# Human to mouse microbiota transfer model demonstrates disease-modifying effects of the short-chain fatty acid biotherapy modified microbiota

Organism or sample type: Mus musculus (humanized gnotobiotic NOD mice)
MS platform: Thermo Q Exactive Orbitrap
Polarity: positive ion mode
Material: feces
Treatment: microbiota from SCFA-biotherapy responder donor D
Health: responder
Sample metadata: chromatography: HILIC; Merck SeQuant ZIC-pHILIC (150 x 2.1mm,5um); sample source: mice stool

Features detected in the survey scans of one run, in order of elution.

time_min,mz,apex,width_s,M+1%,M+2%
17.59,173.165,1.3e6,31,-,-
17.59,200.056,1.1e6,23,-,-
17.60,224.113,3.7e6,65,-,-
17.60,277.104,2.1e6,15,-,-
17.60,160.097,1.8e6,38,-,-
17.60,264.164,1.7e6,32,-,-
17.60,160.076,1.2e6,78,-,-
17.62,404.215,2.3e6,24,-,-
17.62,349.136,1.3e6,22,-,-
17.64,291.155,3.7e6,29,16,-
17.65,267.157,2.5e6,23,-,-
17.65,270.073,1.5e6,15,-,-
17.65,430.219,1.3e6,17,-,-
17.67,245.150,1.3e6,30,-,-
17.70,243.075,4.1e6,14,12,6
17.70,227.101,2.0e6,14,-,-
17.70,130.087,1.1e6,23,-,-
17.73,235.129,3.0e6,16,-,-
17.73,438.209,1.2e6,19,-,-
17.74,331.126,1.6e6,18,-,-
17.74,335.157,1.1e6,21,-,-
17.74,388.184,9.8e5,16,-,-
17.78,276.120,2.7e6,26,-,-
17.78,374.120,1.1e6,15,-,-
17.78,463.221,9.9e5,20,-,-
17.79,138.103,2.9e6,30,-,-
17.81,424.192,2.5e6,18,-,-
17.81,320.182,1.0e6,19,-,-
17.82,260.137,1.8e6,18,36,-
17.84,228.614,1.2e6,15,-,-
17.87,456.221,3.2e6,22,27,-
17.88,248.077,4.7e6,15,10,-
17.88,262.140,2.5e6,15,-,-
17.88,237.160,1.1e6,37,-,-
17.88,270.059,9.5e5,14,-,-
17.90,416.203,2.2e6,18,35,-
17.90,307.162,2.2e6,13,-,-
17.90,249.145,1.5e6,15,-,-
17.90,471.220,1.1e6,36,-,-
17.95,291.082,1.6e6,14,-,-
17.95,233.125,1.5e6,15,-,-
17.96,148.084,1.3e6,5,-,-
17.98,351.176,4.4e6,24,18,-
17.98,325.161,1.5e6,43,-,-
17.98,265.191,1.1e6,30,-,-
17.98,289.096,9.8e5,36,-,-
18.03,276.072,1.4e6,15,-,-
18.03,148.109,1.3e6,13,-,-
18.04,294.182,3.5e6,27,22,-
18.04,97.991,3.2e6,75,-,-
18.04,295.151,1.6e6,33,-,-
18.04,147.113,1.6e6,33,-,-
18.04,310.076,1.2e6,55,-,-
18.06,290.146,4.1e6,15,-,-
18.09,148.143,4.2e6,21,-,-
18.09,366.170,1.0e6,20,-,-
18.10,148.121,4.7e6,22,-,-
18.12,148.114,4.3e6,20,-,-
18.12,148.155,3.8e6,15,-,-
18.12,242.187,2.3e6,80,-,-
18.12,307.844,1.6e6,15,-,-
18.14,220.155,3.5e6,29,15,-
18.14,150.138,2.5e6,24,-,-
18.14,148.118,2.0e6,10,-,-
18.14,461.262,1.1e6,15,-,-
18.14,307.177,9.6e5,26,-,-
18.15,188.176,4.9e6,347,13,-
18.15,148.150,3.4e6,9,-,-
18.15,149.131,2.9e6,23,-,-
18.15,324.679,2.1e6,30,-,-
18.15,348.192,1.3e6,37,34,-
18.15,383.123,1.1e6,19,-,-
18.17,116.082,4.7e6,53,7,-
18.17,254.150,2.1e6,25,-,-
18.17,323.197,2.1e6,19,-,-
18.17,148.182,1.7e6,19,-,-
18.17,376.183,1.3e6,25,-,-
18.20,361.140,2.2e6,14,-,-
18.20,104.071,1.2e6,132,-,-
18.21,276.196,1.6e6,134,-,-
18.21,248.187,1.0e6,24,-,-
18.23,346.176,2.1e6,29,-,-
18.25,164.092,1.1e6,43,-,-
18.26,325.180,1.1e6,34,-,-
18.32,92.071,1.7e6,9,-,-
18.32,148.157,1.0e6,8,-,-
18.36,362.167,2.1e6,17,-,-
18.37,290.172,2.1e6,31,-,-
18.39,92.071,2.7e6,4,-,-
18.39,425.214,1.7e6,22,-,-
18.40,238.155,4.2e6,71,-,-
18.42,295.674,2.3e6,39,-,-
18.42,231.171,9.6e5,19,-,-
18.45,267.157,1.4e6,23,-,-
18.47,188.116,2.1e6,14,18,-
18.50,280.176,1.6e6,23,-,-
18.51,92.071,3.2e6,23,-,-
18.53,264.072,1.1e6,15,-,-
18.54,202.156,2.0e6,24,11,-
18.56,330.182,1.3e6,36,-,-
18.61,248.169,2.2e6,21,-,-
18.64,302.146,1.0e6,16,-,-
18.73,125.091,1.7e6,31,-,-
18.75,375.213,3.8e6,50,-,-
18.76,199.120,1.2e6,22,-,-
18.76,392.131,1.1e6,24,24,-
18.76,378.115,1.1e6,14,-,-
18.78,106.086,1.5e6,32,-,-
18.78,228.180,1.1e6,115,-,-
18.86,126.092,9.6e5,35,-,-
18.87,355.223,4.5e6,32,22,-
18.92,241.155,2.8e6,39,-,-
18.92,320.182,2.0e6,15,22,-
18.92,143.118,1.8e6,33,-,-
18.95,293.171,3.7e6,47,13,-
18.97,266.187,5.0e6,35,14,-
18.97,251.652,1.1e6,44,-,-
19.01,193.134,1.2e6,50,-,-
19.01,260.143,1.1e6,26,-,-
19.03,118.123,1.6e6,26,-,-
19.04,260.657,2.4e6,50,29,-
19.04,251.176,2.1e6,34,-,-
19.06,281.186,1.3e6,36,-,-
19.06,144.982,1.0e6,126,-,-
19.08,183.113,1.2e6,33,-,-
19.12,251.150,3.8e6,52,-,-
19.14,234.078,3.3e6,185,-,-
19.14,279.156,2.5e6,28,13,-
19.15,334.177,1.2e6,35,-,-
19.22,231.182,1.5e6,26,14,-
19.23,206.654,1.6e6,28,-,-
19.26,228.171,3.7e6,34,13,-
19.30,346.176,2.2e6,43,-,-
19.30,157.134,1.8e6,27,14,-
19.31,234.134,1.2e6,44,-,-
19.33,296.135,1.2e6,55,-,-
19.39,205.155,1.6e6,24,-,-
19.45,398.203,1.5e6,59,-,-
19.45,253.175,9.5e5,24,-,-
19.47,161.129,3.8e6,33,-,-
19.47,209.129,3.1e6,32,-,-
19.48,233.161,2.7e6,20,17,-
19.51,270.643,1.2e6,14,34,-
19.55,296.197,1.6e6,49,27,-
19.59,97.991,3.0e6,76,-,-
19.59,359.194,1.2e6,26,-,-
19.64,455.350,9.8e5,179,-,-
19.70,345.182,1.5e6,28,-,-
19.74,280.140,2.2e6,36,-,-
19.75,409.197,1.7e6,35,-,-
19.75,254.187,1.0e6,48,-,-
19.77,212.119,9.7e5,25,-,-
19.80,423.228,1.0e6,25,-,-
19.81,234.109,2.2e6,17,-,-
19.81,364.187,1.2e6,38,-,-
19.83,274.140,2.6e6,25,12,-
19.83,267.171,2.2e6,48,14,-
19.83,308.198,1.1e6,26,-,-
19.84,148.097,3.3e6,92,-,-
19.84,131.118,3.1e6,21,-,-
19.84,374.237,1.3e6,126,-,-
19.86,196.117,1.5e6,28,-,-
19.91,260.197,2.6e6,16,-,-
19.91,271.166,1.8e6,34,-,-
19.91,327.168,1.4e6,15,-,-
19.92,428.215,1.4e6,27,33,-
19.94,152.128,1.2e6,14,-,-
19.94,377.197,1.2e6,24,-,-
19.94,401.240,9.9e5,18,-,-
19.96,231.171,1.3e6,20,-,-
19.99,326.208,1.6e6,30,-,-
20.00,136.097,4.2e6,33,6,-
20.00,147.113,2.0e6,25,-,-
20.00,454.219,1.1e6,22,-,-
20.02,207.114,1.3e6,28,23,-
20.02,255.146,1.2e6,19,-,-
20.03,341.263,4.0e6,196,-,-
20.03,222.656,1.9e6,55,-,-
20.03,228.143,9.9e5,25,-,-
20.05,270.182,2.1e6,19,-,-
20.07,347.123,9.6e5,39,-,-
20.08,260.657,1.1e6,15,-,-
20.10,167.118,1.7e6,57,-,-
20.10,284.198,1.7e6,23,-,-
20.10,302.657,1.0e6,13,-,-
20.11,206.139,3.3e6,24,-,-
20.11,348.192,1.8e6,25,-,-
20.11,370.233,1.8e6,22,-,-
20.11,387.249,1.1e6,89,-,-
20.11,267.135,1.0e6,25,-,-
20.14,405.250,1.2e6,20,-,-
20.14,290.151,1.1e6,27,-,-
20.16,353.155,2.6e6,44,-,-
20.16,138.112,2.4e6,17,-,-
20.16,338.208,1.3e6,49,-,-
20.16,309.129,1.1e6,40,-,-
20.17,393.170,2.4e6,25,-,-
20.17,264.171,1.6e6,31,-,-
20.17,387.188,1.0e6,11,-,-
20.17,382.247,9.6e5,16,-,-
20.21,449.240,4.6e6,21,27,-
20.21,393.216,2.3e6,17,-,-
20.21,381.250,1.6e6,19,-,-
20.21,357.221,1.2e6,25,-,-
20.21,309.203,9.7e5,39,-,-
20.22,380.182,4.5e6,24,20,-
20.24,425.214,1.4e6,45,-,-
20.24,303.167,9.6e5,10,-,-
20.25,435.261,1.1e6,28,-,-
20.25,225.124,1.0e6,41,-,-
20.27,215.656,1.7e6,14,28,-
20.27,256.166,1.6e6,32,-,-
20.27,137.108,1.5e6,37,-,-
20.28,197.129,3.5e6,33,14,-
20.30,291.156,2.8e6,44,-,-
20.30,336.192,1.6e6,25,-,-
20.30,310.187,1.2e6,8,-,-
20.31,311.172,2.5e6,37,-,-
20.31,293.171,1.8e6,16,-,-
20.31,285.160,1.6e6,27,22,-
20.31,374.204,1.3e6,19,-,-
20.31,155.118,1.2e6,18,-,-
20.31,254.648,1.2e6,16,-,-
20.33,398.192,3.0e6,21,22,-
20.36,373.175,1.0e6,30,33,-
20.38,228.134,3.3e6,22,20,-
20.38,280.166,3.0e6,18,17,-
20.38,286.177,1.2e6,23,-,-
20.38,367.186,9.5e5,21,-,-
20.39,355.234,2.8e6,17,18,-
20.39,419.229,1.2e6,13,-,-
20.41,326.171,1.2e6,20,-,-
20.42,224.176,1.4e6,20,-,-
20.42,151.643,1.2e6,11,-,-
20.42,276.171,1.1e6,33,-,-
20.42,149.108,1.1e6,49,-,-
20.42,347.206,1.0e6,21,64,-
20.42,436.257,9.7e5,16,-,-
20.44,302.244,2.4e6,13,23,-
20.44,239.159,1.9e6,31,-,-
20.44,151.636,1.1e6,13,-,-
20.46,391.235,3.6e6,18,21,-
20.46,445.242,2.2e6,14,-,-
20.46,343.187,2.2e6,19,-,-
20.46,254.160,2.0e6,16,-,-
20.47,384.212,2.1e6,35,-,-
20.49,242.151,1.3e6,23,-,-
20.49,316.200,1.3e6,11,-,-
20.50,421.245,2.2e6,17,28,-
20.50,151.639,1.5e6,14,-,-
20.50,151.606,1.4e6,16,-,-
20.50,359.163,1.1e6,18,-,-
20.50,271.093,1.1e6,198,-,-
20.50,366.202,9.6e5,30,-,-
20.52,340.188,2.2e6,31,16,-
20.52,179.118,1.2e6,53,-,-
20.52,402.235,1.1e6,20,-,-
20.52,395.202,1.0e6,28,-,-
20.54,312.191,4.2e6,21,-,-
20.54,163.108,3.1e6,21,-,-
20.54,217.155,2.5e6,14,14,-
20.54,296.161,1.9e6,17,-,-
20.55,151.649,1.4e6,13,-,-
20.55,104.100,1.3e6,7,-,-
20.55,104.094,9.7e5,11,-,-
20.57,327.192,2.6e6,18,-,-
20.57,437.204,2.2e6,12,30,-
20.57,451.256,2.0e6,13,33,-
20.57,104.118,1.3e6,8,-,-
20.57,351.251,1.2e6,81,-,-
20.58,383.229,5.2e6,13,19,-
20.58,274.140,1.9e6,21,-,-
20.58,179.129,1.8e6,17,32,-
20.60,104.113,1.4e6,17,-,-
20.60,412.208,1.1e6,29,-,-
20.61,357.250,2.3e6,18,20,-
20.63,104.114,1.5e6,18,-,-
20.63,104.119,1.2e6,23,-,-
20.63,272.173,1.1e6,13,-,-
20.66,153.103,2.7e6,26,-,-
20.68,379.234,1.1e6,22,-,-
20.71,407.229,2.6e6,15,-,-
20.71,324.192,1.7e6,69,-,-
20.71,251.140,1.4e6,19,-,-
20.71,233.150,1.1e6,18,-,-
20.72,331.166,3.9e6,24,-,-
20.72,316.186,2.3e6,13,-,-
20.72,345.166,1.2e6,21,-,-
20.74,243.171,1.5e6,21,-,-
20.74,281.150,1.2e6,20,-,-
20.76,116.107,4.2e6,20,8,-
20.76,416.205,2.6e6,40,21,-
20.76,258.156,1.7e6,22,-,-
20.76,409.245,1.1e6,19,-,-
20.77,270.193,2.5e6,100,-,-
20.77,130.087,2.2e6,43,-,-
20.79,131.135,1.5e6,8,-,-
20.79,128.954,1.4e6,151,-,-
20.79,322.177,1.3e6,54,-,-
20.79,131.128,1.2e6,11,-,-
20.79,131.104,1.1e6,17,-,-
20.80,147.113,3.5e6,20,-,-
20.80,316.162,2.1e6,24,-,-
20.82,354.203,4.7e6,33,-,-
20.82,411.236,1.9e6,14,27,-
20.82,250.156,1.7e6,18,-,-
20.82,100.076,1.6e6,25,-,-
20.83,117.102,2.5e6,21,-,-
20.83,413.252,2.3e6,16,-,-
20.85,132.115,1.2e6,17,-,-
20.87,265.176,2.6e6,17,-,-
20.88,287.669,2.4e6,16,-,-
20.88,270.144,1.8e6,18,-,-
20.88,371.182,1.5e6,51,-,-
20.88,299.192,1.1e6,13,-,-
20.90,355.234,1.7e6,14,-,-
20.90,255.656,1.3e6,16,-,-
20.90,207.640,1.3e6,19,-,-
20.91,401.241,4.8e6,11,23,-
20.91,183.113,3.8e6,23,11,-
20.91,292.166,3.8e6,22,28,-
20.91,283.166,2.3e6,32,-,-
20.91,431.261,1.8e6,17,26,-
20.91,120.102,1.5e6,21,-,-
20.91,399.176,1.1e6,24,-,-
20.93,272.197,1.7e6,69,-,-
20.94,382.198,3.8e6,21,19,-
20.94,347.183,3.4e6,17,-,-
20.94,323.160,1.1e6,15,-,-
20.96,280.166,2.6e6,19,18,-
20.96,370.198,2.4e6,28,-,-
20.96,352.187,1.9e6,26,-,-
20.96,228.170,1.1e6,19,-,-
20.96,289.166,1.1e6,22,-,-
20.98,317.171,4.9e6,20,19,-
20.98,266.150,4.6e6,12,-,-
20.98,123.092,2.7e6,56,-,-
20.98,341.171,1.8e6,18,-,-
20.98,156.150,1.4e6,116,-,-
20.98,387.233,1.3e6,7,-,-
20.98,417.246,1.1e6,13,-,-
20.99,137.610,4.9e6,12,-,-
20.99,362.204,3.4e6,13,22,-
20.99,327.204,2.9e6,11,-,-
20.99,274.213,2.7e6,12,17,-
20.99,402.221,1.4e6,10,-,-
20.99,216.135,1.2e6,11,33,-
20.99,443.251,9.8e5,11,-,-
21.02,134.118,1.7e6,21,-,-
21.04,384.227,3.4e6,20,19,-
21.04,224.140,3.3e6,12,-,-
21.04,285.145,3.1e6,65,-,-
21.04,429.247,2.7e6,19,27,-
21.04,265.112,2.3e6,39,-,-
21.04,224.130,2.2e6,40,31,-
21.04,373.197,1.3e6,15,-,-
21.04,311.174,1.1e6,10,-,-
21.04,455.243,9.6e5,11,-,-
21.05,415.206,3.9e6,26,-,-
21.05,297.145,1.7e6,23,-,-
21.05,475.326,1.0e6,102,-,-
21.07,246.156,1.3e6,11,-,-
21.09,262.155,1.4e6,26,-,-
21.09,165.113,9.7e5,11,-,-
21.12,97.991,4.6e6,102,-,-
21.15,244.166,3.3e6,18,15,-
21.15,166.108,1.7e6,39,-,-
21.15,254.648,9.6e5,17,35,-
21.16,209.129,3.2e6,23,16,-
21.18,278.150,3.5e6,16,31,-
21.18,331.149,1.7e6,35,18,-
21.18,106.086,1.5e6,22,-,-
21.18,286.662,1.2e6,22,-,-
21.20,335.172,1.6e6,30,-,-
21.20,324.156,1.5e6,14,-,-
21.20,284.160,1.2e6,17,-,-
21.20,290.208,1.1e6,25,-,-
21.21,269.150,4.6e6,19,-,-
21.21,273.157,2.9e6,20,-,-
21.21,340.187,2.8e6,14,16,-
21.21,266.162,2.1e6,14,-,-
21.21,325.188,1.7e6,22,-,-
21.21,303.169,1.7e6,23,-,-
21.21,317.098,1.1e6,15,-,-
21.23,386.192,1.9e6,16,20,-
21.23,425.192,1.9e6,24,31,-
21.23,368.182,1.1e6,19,-,-
21.23,360.165,9.8e5,21,-,-
21.24,92.071,1.9e6,24,-,-
21.24,291.636,1.6e6,14,30,-
21.26,296.161,1.7e6,17,-,-
21.26,359.182,1.4e6,48,-,-
21.27,275.151,3.7e6,17,-,-
21.27,230.150,1.9e6,14,-,-
21.29,404.203,1.7e6,12,-,-
21.29,330.165,1.4e6,12,-,-
21.30,163.108,3.7e6,15,7,-
21.30,417.186,3.0e6,18,22,-
21.30,303.202,1.6e6,10,-,-
21.32,188.140,1.3e6,20,-,-
